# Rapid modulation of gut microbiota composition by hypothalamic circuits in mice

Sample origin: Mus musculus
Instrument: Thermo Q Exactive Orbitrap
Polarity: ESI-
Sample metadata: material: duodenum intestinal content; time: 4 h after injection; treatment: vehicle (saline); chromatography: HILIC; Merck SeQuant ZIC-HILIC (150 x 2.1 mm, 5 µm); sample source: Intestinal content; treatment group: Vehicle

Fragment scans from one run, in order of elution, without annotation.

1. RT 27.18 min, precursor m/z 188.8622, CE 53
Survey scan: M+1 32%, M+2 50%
61.9883,100
63.9459,7
64.0180,6
124.8917,9
142.8700,31
160.8802,20
180.8748,8

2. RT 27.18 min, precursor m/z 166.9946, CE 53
68.9962,100
103.9021,31
143.0390,25
151.9445,27
159.8139,25

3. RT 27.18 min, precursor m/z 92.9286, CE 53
65.0144,97
92.9288,100

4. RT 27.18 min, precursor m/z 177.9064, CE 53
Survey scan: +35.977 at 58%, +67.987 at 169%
61.9883,100
90.1278,13
91.9917,28
120.0848,15
162.1822,17
174.1914,14

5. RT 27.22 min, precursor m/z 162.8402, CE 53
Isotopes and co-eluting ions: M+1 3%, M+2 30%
50.4844,2
53.1594,2
54.1678,2
54.4574,2
61.9883,39
73.4593,2
96.1189,2
114.6420,2
120.7920,2
122.4384,2
162.8403,100

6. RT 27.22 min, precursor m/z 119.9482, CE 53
61.9883,100

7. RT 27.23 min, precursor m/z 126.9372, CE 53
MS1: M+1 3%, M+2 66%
82.9465,100
91.9896,12

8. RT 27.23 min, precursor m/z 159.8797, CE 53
61.9882,74
74.8872,9
83.0604,9
141.8695,100
159.8803,69

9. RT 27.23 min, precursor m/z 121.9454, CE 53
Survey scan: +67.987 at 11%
61.9883,100
72.0935,3
85.9191,3
91.9921,9

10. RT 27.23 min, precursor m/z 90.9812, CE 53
56.9664,89
69.3725,100

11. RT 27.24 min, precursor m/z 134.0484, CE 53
91.9911,19
92.0262,17
107.0374,32
134.0490,100

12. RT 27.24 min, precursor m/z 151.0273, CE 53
52.5430,65
54.6061,48
91.9924,62
99.6920,58
108.0215,77
109.1581,65
151.0272,100

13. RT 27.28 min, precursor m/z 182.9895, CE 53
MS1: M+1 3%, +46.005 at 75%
68.9959,100
112.9870,26

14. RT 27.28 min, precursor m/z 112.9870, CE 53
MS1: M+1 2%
68.9958,100
112.9871,3

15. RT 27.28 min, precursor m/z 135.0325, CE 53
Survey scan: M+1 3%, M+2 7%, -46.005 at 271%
65.0146,43
66.0097,13
89.0252,19
91.9912,29
92.0262,100
135.0331,74

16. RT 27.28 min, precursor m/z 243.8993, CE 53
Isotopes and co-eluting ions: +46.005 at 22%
59.9162,2
61.9884,100
89.9267,4
226.0744,3
241.9815,3

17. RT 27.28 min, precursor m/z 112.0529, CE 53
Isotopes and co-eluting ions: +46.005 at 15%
67.5747,11
69.8158,9
82.4655,10
88.1688,10
91.9886,22
91.9941,23
112.0531,100

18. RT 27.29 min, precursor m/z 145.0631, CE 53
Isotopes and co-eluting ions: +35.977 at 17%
50.0626,94
52.5535,79
133.7397,100

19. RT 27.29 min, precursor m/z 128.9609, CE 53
68.8892,15
75.0638,16
84.9436,100
91.9912,30

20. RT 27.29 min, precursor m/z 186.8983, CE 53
52.7673,6
53.4218,5
61.9883,100
107.2041,6
113.4708,6
122.8960,39
143.4539,6

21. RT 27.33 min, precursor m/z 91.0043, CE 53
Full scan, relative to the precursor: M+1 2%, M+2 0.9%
54.3083,75
58.3743,75
65.0211,100
77.4297,93
82.7003,83

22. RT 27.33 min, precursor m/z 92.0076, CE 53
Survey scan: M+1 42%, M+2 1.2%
51.1906,92
54.4598,100
78.2876,97

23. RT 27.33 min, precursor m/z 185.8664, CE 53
52.9243,5
57.9757,10
61.9883,100
91.9909,8
139.8741,54
157.8846,35

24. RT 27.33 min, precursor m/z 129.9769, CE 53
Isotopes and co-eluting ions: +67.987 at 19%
61.9883,100
63.5636,2
63.8169,2
91.9886,5
91.9936,4
97.7409,3

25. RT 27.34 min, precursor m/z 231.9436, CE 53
60.9853,2
61.9883,100
91.9915,4
99.9268,14
146.9676,4
171.8574,3

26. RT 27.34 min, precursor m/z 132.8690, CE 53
68.9958,88
71.0143,30
106.8873,9
112.9874,15
115.0052,56
124.1292,10
132.8692,100

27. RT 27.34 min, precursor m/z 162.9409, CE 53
57.0240,5
60.9976,5
61.9883,100
70.0392,5
91.9892,6

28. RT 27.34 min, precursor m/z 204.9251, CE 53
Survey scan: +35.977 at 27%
61.9883,100
68.0806,5
113.0807,5
129.0203,6
160.8543,6

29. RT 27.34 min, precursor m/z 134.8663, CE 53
51.9805,9
65.0146,40
66.0098,21
89.0250,24
89.9417,10
92.0262,100
131.8419,13
134.8670,92

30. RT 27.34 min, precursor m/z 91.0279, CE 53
51.4918,63
74.7140,83
79.9431,82
83.3531,100

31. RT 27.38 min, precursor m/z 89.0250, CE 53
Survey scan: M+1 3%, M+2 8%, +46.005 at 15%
52.2607,2
53.5332,2
54.1736,2
63.8444,2
71.0142,6
89.0252,100

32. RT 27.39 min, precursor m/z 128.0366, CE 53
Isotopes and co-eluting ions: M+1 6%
64.6496,9
70.5791,9
80.5857,8
91.9911,11
128.0370,100

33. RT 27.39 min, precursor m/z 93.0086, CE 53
61.0070,42
65.0146,87
93.0104,100

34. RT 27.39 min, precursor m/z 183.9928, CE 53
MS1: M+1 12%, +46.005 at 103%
57.9756,8
68.9958,100
69.9992,32
84.0156,4
91.9932,4
112.9869,10
113.9902,19
137.9069,5
147.0017,4

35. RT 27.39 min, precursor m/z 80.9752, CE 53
54.2514,84
66.7561,92
78.2052,100

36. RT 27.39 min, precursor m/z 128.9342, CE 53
70.7380,15
77.3806,18
80.7224,15
84.9436,100

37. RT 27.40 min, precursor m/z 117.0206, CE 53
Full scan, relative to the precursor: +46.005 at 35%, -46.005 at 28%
51.9143,11
73.0296,100
99.9269,39
117.0210,24

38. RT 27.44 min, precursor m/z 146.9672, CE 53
61.9884,100

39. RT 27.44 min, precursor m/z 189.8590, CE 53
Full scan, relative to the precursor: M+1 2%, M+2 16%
61.9883,100
143.8664,60
161.8771,45
189.8595,8

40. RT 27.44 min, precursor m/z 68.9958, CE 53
54.2500,90
54.8978,90
59.2050,100
62.5877,99

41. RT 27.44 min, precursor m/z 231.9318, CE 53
61.9883,100
91.9932,4
99.9268,12
158.9290,3
180.0293,3

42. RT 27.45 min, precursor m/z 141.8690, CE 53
58.1898,76
61.5212,81
109.9354,100

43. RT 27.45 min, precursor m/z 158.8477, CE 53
50.3938,26
50.5221,26
50.5911,21
69.3621,26
91.9893,49
136.7700,32
158.8478,100

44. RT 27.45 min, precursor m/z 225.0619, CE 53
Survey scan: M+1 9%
59.9407,27
61.9884,100
74.8906,25
87.9262,42
91.9738,35
91.9883,36
91.9935,49
104.9295,78
113.9104,30

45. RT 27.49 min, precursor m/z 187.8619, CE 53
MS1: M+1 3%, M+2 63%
61.9883,100
141.8694,65
159.8800,41
187.8621,6

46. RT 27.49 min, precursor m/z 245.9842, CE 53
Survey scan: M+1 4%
61.9883,100

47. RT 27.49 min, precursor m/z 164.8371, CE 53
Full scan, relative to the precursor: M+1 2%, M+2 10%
61.9882,11
91.9915,7
155.9434,7
164.8372,100

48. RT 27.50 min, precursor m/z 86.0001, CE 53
51.1879,9
54.7741,10
57.2160,10
73.1046,9
74.1331,11
84.0355,12
86.0003,100

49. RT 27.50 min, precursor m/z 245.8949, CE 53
61.9884,100

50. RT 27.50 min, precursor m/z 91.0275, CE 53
50.6160,74
52.5524,96
52.5978,82
56.5531,83
62.4406,94
75.8693,99
76.9081,100
77.6443,89

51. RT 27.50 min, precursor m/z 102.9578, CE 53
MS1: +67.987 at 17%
51.1277,40
51.2188,38
55.5778,48
58.1026,45
61.6763,53
61.9884,100
66.2793,53
85.8685,45
87.1463,53
91.9925,53
98.4542,50

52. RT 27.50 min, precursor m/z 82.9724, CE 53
59.5670,95
68.9375,80
70.0172,80
77.1562,100
77.1946,80

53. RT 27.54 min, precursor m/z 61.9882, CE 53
61.9883,100

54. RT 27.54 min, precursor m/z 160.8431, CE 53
59.0460,2
91.9891,3
120.9248,2
160.8434,100

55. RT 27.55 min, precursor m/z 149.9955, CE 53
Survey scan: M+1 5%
60.0127,29
87.8973,33
91.9892,52
91.9938,47
106.0058,48
131.8826,38
149.9961,100

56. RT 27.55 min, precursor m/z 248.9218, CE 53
61.9790,13
61.9883,31
99.9269,100
125.0952,14
145.0978,14
186.9791,16

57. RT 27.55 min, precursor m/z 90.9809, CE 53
52.7003,83
53.8256,79
70.1542,100
76.4347,100
85.0436,100
85.2209,89

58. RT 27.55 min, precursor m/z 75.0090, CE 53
53.8844,12
75.0091,100

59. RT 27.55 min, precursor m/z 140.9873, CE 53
50.1280,74
56.7694,71
57.1607,81
62.4475,85
74.5520,72
81.7089,88
82.3702,87
84.3374,93
107.2684,85
109.8569,82
132.7427,90
138.9967,100

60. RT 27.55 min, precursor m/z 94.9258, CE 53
52.6325,42
63.4777,42
66.1346,43
85.4676,58
94.9262,100
